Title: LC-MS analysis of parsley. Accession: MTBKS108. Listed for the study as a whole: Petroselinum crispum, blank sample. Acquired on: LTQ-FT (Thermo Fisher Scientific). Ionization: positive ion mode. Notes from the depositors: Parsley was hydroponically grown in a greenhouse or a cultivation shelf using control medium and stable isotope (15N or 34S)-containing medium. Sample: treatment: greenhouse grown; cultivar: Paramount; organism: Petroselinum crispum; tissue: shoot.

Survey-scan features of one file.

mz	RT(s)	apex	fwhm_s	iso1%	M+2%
437.1993	2083	1.0e5	24	-	-
526.1820	2083	3.5e4	15	-	-
496.2027	2085	4.7e4	9	21	-
581.5665	2085	3.7e4	22	-	-
942.3461	2085	3.6e4	13	33	-
613.8819	2085	3.2e4	17	-	-
538.1769	2085	3.0e4	11	-	-
690.6142	2085	2.8e4	13	-	-
374.2385	2087	1.3e5	17	20	-
321.0817	2087	6.3e4	17	-	-
649.9918	2087	3.8e4	35	-	-
558.2395	2087	3.3e4	22	26	-
581.5947	2088	4.0e4	9	-	-
650.0163	2088	3.5e4	9	-	-
526.2057	2088	3.3e4	9	-	-
581.5853	2090	4.2e4	11	-	-
526.1972	2090	3.7e4	20	-	-
613.8922	2090	3.0e4	24	-	-
480.4367	2090	2.8e4	28	-	-
454.2283	2092	1.3e5	22	19	-
506.1870	2092	8.5e4	29	22	-
447.1499	2092	6.5e4	28	25	-
485.1057	2092	6.4e4	30	21	-
650.0028	2092	3.6e4	24	-	-
321.0817	2094	6.6e4	11	11	-
785.2354	2094	5.3e4	22	35	12
832.3452	2094	4.8e4	22	38	13
485.2382	2094	3.8e4	13	15	-
677.1776	2094	3.7e4	24	27	-
900.3717	2094	3.6e4	18	44	-
546.2395	2098	3.0e4	19	-	-
812.3549	2100	1.2e5	13	40	8
610.3281	2100	3.9e4	15	24	-
331.1751	2102	3.3e4	9	-	-
581.5797	2102	2.9e4	13	-	-
714.3905	2103	9.3e4	11	35	-
433.1704	2103	6.9e4	26	22	-
483.2073	2103	5.9e4	22	21	-
661.3432	2103	5.7e4	11	31	-
679.3536	2103	4.7e4	11	34	-
